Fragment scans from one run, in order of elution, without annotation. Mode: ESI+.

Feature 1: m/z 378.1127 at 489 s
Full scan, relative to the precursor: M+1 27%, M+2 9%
"70.0259","40";"84.0496","40";"88.0394","100";"116.0313","40";"130.0462","40";"134.0442","100";"155.0892","40";"171.0331","40";"181.0631","40";"185.0538","40";"185.0824","40";"189.0531","60";"199.0751","40";"213.0522","40";"214.0337","40";"217.0768","40";"227.0649","40";"231.0504","40"

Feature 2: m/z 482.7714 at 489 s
"89.0615","100";"126.0566","50";"223.0784","50";"232.9918","50";"234.0977","50"

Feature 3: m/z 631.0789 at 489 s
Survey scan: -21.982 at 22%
"84.0767","3";"130.0847","12";"147.1130","100";"184.0763","3";"227.0776","3";"389.1263","3";"484.1332","3"

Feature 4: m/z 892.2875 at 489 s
"86.0949","100";"459.7349","100";"708.2369","100"

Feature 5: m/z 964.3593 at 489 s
"86.0975","33";"136.0692","33";"138.0598","33";"184.0630","33";"204.0887","100";"342.1363","33";"366.1362","33";"401.1512","33";"401.1934","33";"413.2105","33";"437.1830","67";"528.1744","67";"528.2036","100";"720.0320","33";"768.0149","33";"795.3782","33";"802.2889","67";"802.3128","33"

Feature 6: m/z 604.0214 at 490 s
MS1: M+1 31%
"70.0646","9";"86.0935","4";"97.0284","9";"136.0592","100";"184.0742","9";"232.0766","18";"410.0085","27";"410.0284","38";"428.0025","9";"428.0461","13";"489.9879","22";"490.0097","22";"506.0339","13";"506.0686","13";"507.9956","42";"508.0273","13";"524.0419","13";"524.0837","13"

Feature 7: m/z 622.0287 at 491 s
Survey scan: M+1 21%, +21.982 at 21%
"97.0257","7";"136.0609","100";"184.0704","10";"232.0787","13";"410.0114","33";"428.0199","10";"428.0432","7";"489.9599","7";"489.9755","7";"490.0003","17";"490.0190","7";"506.0370","7";"506.9288","10";"507.9544","10";"507.9925","97";"524.0676","10";"604.0099","21";"604.0547","13"

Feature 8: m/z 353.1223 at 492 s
"60.0819","3";"71.0728","1";"80.9824","1";"86.0962","14";"104.1087","1";"125.0018","5";"134.0279","1";"135.0287","1";"166.0619","1";"184.0725","100"

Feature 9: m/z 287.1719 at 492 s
"60.0819","1";"86.0974","1";"104.1058","100"

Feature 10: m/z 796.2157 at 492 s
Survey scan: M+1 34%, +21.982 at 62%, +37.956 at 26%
"184.0743","100";"368.1528","1";"796.2224","4"

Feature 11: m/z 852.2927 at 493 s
"86.0896","8";"104.1101","16";"163.0587","16";"168.0670","16";"184.0724","40";"186.0721","16";"204.0867","93";"204.0987","40";"325.1228","16";"366.1522","40";"367.1424","32";"367.1639","16";"368.1447","32";"528.1711","24";"528.1937","24";"690.2191","16";"690.2634","24";"852.2921","100"

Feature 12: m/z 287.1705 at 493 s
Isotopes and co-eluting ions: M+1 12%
"60.0819","2";"104.1058","100"

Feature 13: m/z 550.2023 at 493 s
"104.1073","45";"184.0724","30";"198.0948","2";"287.1781","2";"365.9909","1";"367.1370","100"

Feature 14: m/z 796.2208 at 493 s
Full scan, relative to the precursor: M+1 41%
"86.0935","2";"184.0743","100";"367.1182","2";"367.1424","4"

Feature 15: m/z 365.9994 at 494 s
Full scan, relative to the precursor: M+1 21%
"69.0322","16";"84.0432","16";"85.0290","16";"86.0935","16";"126.0503","16";"126.0613","16";"137.0840","16";"138.0565","100";"168.0670","31";"184.0610","16";"184.0820","16";"306.0061","16"

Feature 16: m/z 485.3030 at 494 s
"70.0635","2";"72.0785","2";"84.0780","2";"97.0271","22";"112.0487","3";"113.0490","3";"184.0648","2";"227.0542","2";"227.0796","2";"258.9125","2";"339.2312","7";"351.2333","2";"352.2269","3";"352.2453","5";"357.2396","5";"357.2529","2";"426.2544","2";"485.2963","100"

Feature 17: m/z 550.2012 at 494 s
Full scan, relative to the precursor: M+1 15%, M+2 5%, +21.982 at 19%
"104.1058","43";"184.0743","30";"198.0928","1";"287.1638","2";"367.1397","100"

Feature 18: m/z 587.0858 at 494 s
"104.1015","7";"125.0080","3";"180.0886","3";"184.0724","100";"264.0250","3";"287.1661","3";"367.1424","23";"389.1012","3";"483.2028","3";"489.0275","3";"489.0492","3";"489.0741","10";"489.0865","3";"489.1083","7"

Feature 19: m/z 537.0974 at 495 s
"104.1115","11";"130.0477","7";"136.0609","100";"147.0618","7";"177.0316","11";"177.0447","7";"184.0780","14";"281.0645","7";"293.0875","19";"306.0822","11";"335.0717","11";"335.0948","11";"410.0284","28";"419.0924","11";"428.0403","21";"437.1532","44";"438.1586","11";"507.9861","28"

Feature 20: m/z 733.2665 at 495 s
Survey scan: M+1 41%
"104.1043","4";"184.0647","4";"287.1731","18";"366.0068","1";"367.1368","100";"381.1562","1";"381.1726","1";"470.2247","2";"548.4655","1";"550.1946","61"

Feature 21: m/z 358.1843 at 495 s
"45.0333","2";"56.0467","2";"60.0557","2";"60.0830","7";"71.0739","12";"72.0833","2";"80.9747","4";"85.0808","4";"86.0961","36";"98.9858","20";"104.1072","3";"116.0735","2";"124.9954","23";"156.1479","2";"166.0636","4";"175.1166","9";"184.0742","100";"203.0480","2"

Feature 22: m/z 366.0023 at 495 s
"126.0534","33";"138.0515","100";"184.0666","33";"184.0819","67"

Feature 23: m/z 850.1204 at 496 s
"104.0986","10";"104.1115","10";"184.0590","10";"367.1395","100";"485.2837","21";"485.3239","31";"752.2153","10";"850.1228","10"

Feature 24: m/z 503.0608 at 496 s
"60.0818","2";"71.0703","2";"86.0986","6";"97.0312","6";"98.0317","6";"98.9815","2";"104.1057","43";"125.0032","6";"129.0975","1";"184.0703","100";"198.0926","1";"222.0299","8";"258.9280","3";"319.9941","3";"346.0013","2";"346.0143","3";"346.0300","2";"405.1034","3"

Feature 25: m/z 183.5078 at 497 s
"44.0513","2";"45.0351","16";"45.0587","2";"56.0520","7";"58.0665","3";"60.0829","16";"62.9617","2";"70.0634","1";"71.0715","44";"80.9734","5";"86.0960","100";"98.9815","74";"104.1028","11";"124.9969","93";"166.0599","5"

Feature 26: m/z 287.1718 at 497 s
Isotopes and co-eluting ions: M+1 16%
"60.0808","2";"104.1071","100"

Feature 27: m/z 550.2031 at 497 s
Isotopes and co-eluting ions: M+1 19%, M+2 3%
"104.1057","37";"184.0704","21";"287.1707","1";"367.1421","100"

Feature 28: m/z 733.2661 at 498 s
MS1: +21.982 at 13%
"104.1029","6";"184.0647","1";"287.1730","16";"365.9933","2";"367.1340","100";"470.2428","3";"470.2580","1";"550.2142","63";"733.2662","8"

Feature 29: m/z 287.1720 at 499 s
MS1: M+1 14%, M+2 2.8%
"60.0808","3";"104.1058","100";"184.0742","1"

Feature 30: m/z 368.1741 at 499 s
"60.0797","2";"86.0948","5";"87.0991","5";"104.1058","18";"105.1104","19";"124.9954","3";"125.9997","1";"184.0742","100";"185.0746","97"

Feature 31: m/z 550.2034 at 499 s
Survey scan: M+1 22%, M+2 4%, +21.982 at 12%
"104.1058","36";"184.0723","18";"287.1731","1";"367.1395","100"

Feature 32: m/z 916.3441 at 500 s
"104.1086","3";"175.1296","1";"184.0742","9";"287.1659","7";"358.1748","1";"367.1313","31";"368.1282","1";"368.1497","3";"389.1286","1";"470.2367","7";"470.2550","3";"550.2142","41";"564.2120","3";"653.2875","10";"731.0038","3";"733.2814","100";"747.2900","3";"916.3414","44"

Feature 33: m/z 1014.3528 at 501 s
"163.0477","2";"184.0703","4";"204.0904","11";"325.1147","6";"366.1329","12";"367.1446","6";"487.1672","4";"528.1703","4";"528.2059","6";"690.2330","6";"690.2588","8";"733.2621","4";"852.2540","4";"852.3156","8";"916.2729","3";"916.3410","12";"916.3665","10";"1014.3395","100"

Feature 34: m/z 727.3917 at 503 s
"104.1057","6";"125.0016","2";"184.0589","2";"184.0856","6";"367.1474","15";"367.1716","4";"368.1281","4";"368.1443","2";"550.1647","2";"550.1976","4";"550.2240","4";"550.2537","2";"572.1772","6";"581.2955","2";"599.2977","2";"599.3218","2";"725.1227","2";"727.3836","100"

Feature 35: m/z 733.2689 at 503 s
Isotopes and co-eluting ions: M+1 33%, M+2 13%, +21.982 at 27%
"104.1057","5";"184.0646","2";"184.0779","4";"287.1682","14";"366.0093","2";"367.1447","100";"381.1532","2";"470.2335","2";"470.2549","2";"550.2009","73";"564.2086","2";"733.2736","7"

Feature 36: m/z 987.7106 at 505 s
"184.0646","2";"367.1447","6";"938.8395","2";"938.8654","2";"984.6551","2";"984.7918","3";"984.8976","2";"984.9946","2";"985.0299","2";"987.7000","100"

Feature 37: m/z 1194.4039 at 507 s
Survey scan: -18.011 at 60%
"204.0885","33";"222.0991","44";"325.1149","30";"366.1277","14";"384.1551","32";"487.1675","40";"528.1835","13";"528.2255","11";"546.2068","22";"649.2139","14";"690.2554","16";"708.2511","39";"852.2955","21";"870.3132","58";"1014.3087","19";"1014.3714","29";"1032.3795","65";"1176.3920","100"

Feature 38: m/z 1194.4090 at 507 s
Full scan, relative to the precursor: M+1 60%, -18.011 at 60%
"204.0904","16";"222.1052","23";"325.1147","35";"384.1494","33";"487.1797","13";"528.1995","13";"546.1935","23";"649.2172","12";"690.2366","18";"708.2358","28";"852.2951","33";"852.3443","15";"870.3169","44";"1014.3665","32";"1032.3564","67";"1032.3835","58";"1176.3866","100";"1176.4203","65"

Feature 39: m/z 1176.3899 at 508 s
"184.0725","2";"204.0867","6";"325.0924","2";"325.1203","2";"366.1173","2";"366.1335","4";"366.1550","2";"367.1371","2";"487.1649","2";"528.1841","4";"690.2266","3";"690.2930","2";"852.2471","2";"852.2676","3";"852.3291","3";"1014.3365","6";"1014.3858","3";"1176.4027","100"

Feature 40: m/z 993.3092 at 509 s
"184.0667","2";"367.1398","3";"367.1505","1";"373.1714","1";"810.0731","1";"876.4312","1";"972.2610","1";"972.3442","1";"972.4450","1";"972.4844","1";"989.9152","1";"990.0345","1";"990.2070","2";"990.3661","1";"990.3795","1";"990.5873","1";"990.6138","3";"993.3003","100"

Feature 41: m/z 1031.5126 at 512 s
"184.0552","1";"184.0762","3";"204.0866","1";"325.1075","1";"367.1450","4";"367.1693","1";"368.1312","1";"528.1710","1";"528.2032","2";"690.2485","1";"852.3124","3";"880.4249","1";"1014.3004","2";"1014.3586","3";"1028.3071","3";"1028.3477","2";"1028.6226","3";"1031.5225","100"

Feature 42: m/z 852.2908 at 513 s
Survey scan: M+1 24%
"104.1044","5";"138.0499","9";"138.0614","5";"145.0494","5";"163.0623","9";"168.0707","14";"184.0763","9";"184.0858","9";"204.0847","55";"325.1025","14";"325.1203","18";"326.0077","9";"366.1415","41";"367.1451","9";"528.1905","23";"528.2228","9";"690.2524","14";"852.2921","100"

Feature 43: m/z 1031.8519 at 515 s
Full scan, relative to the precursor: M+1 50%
"86.0961","1";"163.0604","1";"184.0704","2";"204.0765","1";"204.0906","1";"222.0928","2";"325.1049","2";"325.1201","1";"366.1386","2";"367.1288","1";"384.1414","3";"528.1934","2";"546.1906","3";"852.2794","3";"870.2886","2";"1014.3404","3";"1029.0280","2";"1031.8607","100"

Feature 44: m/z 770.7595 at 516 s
"69.0299","25";"84.0406","25";"85.0238","50";"85.0315","25";"145.0443","50";"163.0622","100";"222.0908","50";"325.1100","50";"347.0714","50";"347.0871","50";"347.0949","50";"367.1314","50";"367.1611","50";"509.1302","50";"672.9982","50";"730.2331","50";"730.2711","50";"770.7544","75"

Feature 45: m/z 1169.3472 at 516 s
"1165.7025","57";"1165.7985","43";"1165.8368","100";"1165.9471","43";"1166.0000","57";"1166.0768","57";"1166.1151","43";"1166.1439","43"

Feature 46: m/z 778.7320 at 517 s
"70.0622","14";"145.0408","14";"163.0496","14";"164.0614","14";"184.0761","14";"222.1053","14";"367.1313","14";"692.2504","14";"709.2386","29";"709.2648","14";"720.1479","14";"731.9387","14";"778.7410","100"

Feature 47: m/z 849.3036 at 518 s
"85.0316","6";"91.0364","5";"127.0368","6";"145.0444","16";"163.0642","100";"164.0670","5";"180.0831","5";"204.0868","13";"222.0931","12";"325.1078","31";"342.1364","6";"384.1612","8";"528.1973","8";"546.1683","8";"546.1880","21";"546.2077","16";"690.2602","6";"708.2747","22"

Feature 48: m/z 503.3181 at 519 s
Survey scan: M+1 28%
"86.1013","4";"97.0284","4";"100.0764","18";"104.1043","9";"104.1086","4";"129.0943","4";"161.1264","4";"169.0849","4";"184.0780","4";"222.0236","9";"228.1564","4";"228.1734","4";"270.1356","4";"354.0565","9";"354.0883","9";"375.2096","9";"375.2178","26";"503.3251","100"

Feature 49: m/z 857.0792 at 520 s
"72.0820","17";"86.0947","5";"102.0513","15";"104.0484","7";"260.1075","12";"373.1845","7";"635.3676","7";"678.3893","14";"678.7261","9";"817.0582","9";"817.1948","40";"817.3073","31";"817.4479","33";"817.5684","9";"854.7791","7";"855.4653","30";"855.5640","20";"857.0813","100"

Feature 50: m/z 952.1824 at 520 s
"857.2870","2";"857.3693","2";"857.4722","3";"934.0709","2";"949.1585","2";"949.1975","3";"949.3317","2";"949.4226","5";"949.5005","2";"949.5396","5";"949.5785","7";"949.6132","2";"949.6434","3";"952.1784","100"

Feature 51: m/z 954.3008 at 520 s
"184.0703","40";"206.0424","20";"206.0505","40";"367.1232","20";"373.2117","20";"951.6451","40";"951.8662","40";"952.1524","40";"952.2608","40";"952.2868","40";"952.3172","40";"952.3996","80";"952.4777","40";"952.5297","100";"952.6121","40";"952.6641","60";"952.7595","40";"954.2957","100"

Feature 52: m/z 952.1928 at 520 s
"949.3231","12";"949.4443","6";"949.5092","8";"949.5396","8";"949.6521","8";"949.8080","2";"952.1914","100"

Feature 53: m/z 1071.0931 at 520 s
"952.1741","2";"952.3215","1";"952.4169","2";"952.5210","8";"952.5557","1";"952.6251","2";"952.6511","1";"1064.5659","1";"1067.7273","2";"1067.7687","1";"1067.8375","2";"1067.8696","2";"1067.9019","2";"1067.9753","4";"1068.0992","10";"1068.2141","1";"1068.2509","1";"1071.0865","100"

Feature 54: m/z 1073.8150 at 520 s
"184.0665","2";"1070.4474","2";"1070.4750","2";"1070.5945","4";"1070.7233","2";"1070.8428","3";"1070.9209","2";"1070.9762","2";"1071.0038","2";"1071.0681","2";"1071.0957","2";"1071.2291","4";"1071.3348","13";"1071.4545","4";"1071.5833","3";"1073.8201","100"

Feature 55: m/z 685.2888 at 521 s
"70.0623","33";"72.0809","33";"184.0704","33";"263.1488","100";"341.0244","33";"430.0983","67";"564.2657","33";"607.2919","67";"607.3300","67";"641.2507","67";"641.3041","100";"641.3290","67"

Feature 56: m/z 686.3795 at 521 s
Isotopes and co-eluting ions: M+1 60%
"70.0682","20";"84.0457","10";"104.1000","10";"121.0816","10";"201.0984","10";"263.1465","20";"263.1557","10";"429.1022","10";"431.0576","10";"431.0868","20";"450.0154","10";"485.0392","10";"503.2812","20";"503.3159","100";"564.0388","10";"588.1190","10";"608.3138","20";"642.2831","30"

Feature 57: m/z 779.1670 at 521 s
"70.0682","13";"72.0821","73";"84.0470","16";"86.0948","16";"104.0527","18";"129.1071","13";"201.1223","13";"229.1127","13";"260.1054","52";"373.1929","13";"678.3897","13";"682.6383","13";"682.8733","13";"709.9053","13";"726.3840","13";"726.5127","100";"726.6226","69";"726.7286","16"

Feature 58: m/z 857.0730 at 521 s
"72.0821","15";"102.0528","7";"260.1054","19";"260.1190","10";"373.1874","15";"602.3431","13";"635.3679","14";"678.3934","16";"678.7228","10";"682.3813","10";"816.9543","8";"817.0668","41";"817.1832","39";"817.3118","76";"817.4283","21";"817.4524","34";"855.5645","12";"857.0736","100"

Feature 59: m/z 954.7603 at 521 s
"857.0571","1";"857.2505","1";"857.2834","1";"857.3616","3";"857.4604","2";"857.4933","2";"857.5715","2";"933.9340","1";"934.0886","1";"950.6576","1";"951.7801","3";"951.8104","1";"951.8755","2";"951.8928","3";"952.0056","2";"952.0619","1";"952.1920","2";"954.7521","100"

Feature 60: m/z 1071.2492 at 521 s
"954.6262","9";"954.7086","9";"954.7347","9";"954.7564","18";"954.8172","9";"954.8606","18";"954.9431","69";"955.0734","22";"955.3036","9";"1067.8566","49";"1067.8978","13";"1067.9575","34";"1067.9989","64";"1068.1091","100";"1068.1459","18";"1068.1873","18";"1068.2332","22";"1068.3755","13"

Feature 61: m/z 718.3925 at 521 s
"56.0436","33";"70.0658","67";"72.0749","33";"72.0857","33";"84.0380","67";"86.0987","100";"87.0558","33";"102.0556","100";"104.0484","67";"120.0632","33";"129.1087","67";"184.0762","33";"201.1283","33";"215.1493","33";"233.1547","33";"260.1054","100";"373.2010","67";"713.7482","67"

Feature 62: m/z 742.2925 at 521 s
"70.0623","7";"184.0647","7";"263.1488","7";"484.1174","7";"564.2524","7";"617.9800","7";"630.3129","7";"731.4184","7";"742.3011","100"

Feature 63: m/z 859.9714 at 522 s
"72.0797","3";"104.0527","4";"260.0963","9";"260.1145","5";"261.1058","3";"373.1902","3";"635.7045","2";"636.0305","2";"654.3946","2";"820.1786","4";"820.3155","3";"856.9667","3";"857.0818","3";"857.1888","3";"857.8842","3";"857.9583","3";"858.1683","3";"859.9764","100"

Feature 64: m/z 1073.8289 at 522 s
"859.5479","2";"859.6550","3";"859.7580","3";"859.8651","2";"859.9475","2";"860.0464","2";"860.1618","2";"937.3340","2";"1065.4380","2";"1069.1748","2";"1070.6044","5";"1070.7054","3";"1070.7330","5";"1070.8158","3";"1070.8756","3";"1070.9677","3";"1071.0963","3";"1073.8298","100"

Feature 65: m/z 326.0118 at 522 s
"59.0473","15";"86.0988","31";"128.0763","15";"146.9699","31";"146.9801","100";"206.0508","77";"206.0649","92"

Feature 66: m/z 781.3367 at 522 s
"70.0671","37";"72.0798","25";"102.0500","37";"104.0485","50";"129.1009","25";"187.1452","25";"243.0923","25";"243.1339","25";"260.1011","100";"260.1170","63";"373.1878","37";"678.3647","25";"682.4150","25";"682.6316","25";"682.8923","25";"728.9509","37";"729.1671","37";"781.3284","63"

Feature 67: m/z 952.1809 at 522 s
"859.4662","1";"949.3288","3";"949.4327","12";"949.5323","4";"949.6622","8";"950.5242","1";"950.6454","1";"952.1842","100"

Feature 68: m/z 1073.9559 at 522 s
"952.1842","1";"952.2623","1";"952.2969","10";"952.3880","1";"952.4183","6";"952.5138","3";"952.6092","1";"952.6613","2";"952.7437","1";"1070.4719","1";"1070.5731","1";"1070.6283","1";"1070.7202","3";"1070.7571","1";"1070.8214","1";"1070.8536","2";"1070.9731","2";"1073.9506","100"

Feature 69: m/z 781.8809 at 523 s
"70.0635","25";"72.0810","20";"84.0767","15";"86.0949","20";"102.0515","15";"104.0514","40";"129.1057","25";"149.0745","25";"201.1245","25";"209.0896","15";"215.1371","25";"232.1090","15";"260.1124","37";"261.1106","15";"661.3948","15";"682.6279","15";"682.8849","20";"781.8706","100"

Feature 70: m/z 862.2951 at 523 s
"104.0543","100";"243.0682","34";"260.1079","100";"260.1283","34";"369.1621","34";"373.2014","34";"520.2631","34";"688.0946","34";"765.0077","66";"781.7920","66";"781.8824","66";"813.7971","34";"839.1746","34";"842.4139","34";"859.3467","66";"859.3921","66";"860.1584","66";"860.2656","66"

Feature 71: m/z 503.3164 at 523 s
"84.0819","5";"97.0244","5";"100.0794","11";"104.1016","5";"161.1284","5";"169.0870","5";"184.0782","5";"207.1617","5";"228.1716","11";"290.1674","5";"298.1252","5";"298.1470","5";"346.0306","5";"354.0518","5";"357.2132","5";"375.1830","5";"375.2238","11";"503.3164","100"

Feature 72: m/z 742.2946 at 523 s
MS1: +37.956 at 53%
"70.0588","6";"70.0635","6";"104.1102","6";"184.0668","6";"263.1377","6";"617.9631","6";"644.0441","6";"724.1254","6";"739.9834","6";"742.2941","100"

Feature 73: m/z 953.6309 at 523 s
"70.0635","33";"72.0774","33";"84.0806","33";"86.0949","33";"129.0977","33";"184.0725","33";"260.0920","67";"260.1079","67";"373.1878","67";"661.8936","33";"673.3160","33";"726.9187","33";"854.4764","33";"857.5146","33";"934.5361","33";"945.0214","33";"950.2296","33";"953.6243","100"

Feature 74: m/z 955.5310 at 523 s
"260.1124","2";"367.1426","2";"789.9700","2";"951.8850","2";"952.0627","2";"952.1018","2";"952.2015","2";"952.3056","2";"952.3359","2";"952.4097","2";"952.5311","2";"953.1861","4";"953.2989","3";"953.4117","3";"953.5202","4";"953.6287","2";"953.9758","3";"955.5173","100"

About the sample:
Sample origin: Homo sapiens
Acquired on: ABI Sciex 6600 TripleTOF
Material: Cultured cells
Strain: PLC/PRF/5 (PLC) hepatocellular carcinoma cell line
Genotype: circLARP2 knockout
Run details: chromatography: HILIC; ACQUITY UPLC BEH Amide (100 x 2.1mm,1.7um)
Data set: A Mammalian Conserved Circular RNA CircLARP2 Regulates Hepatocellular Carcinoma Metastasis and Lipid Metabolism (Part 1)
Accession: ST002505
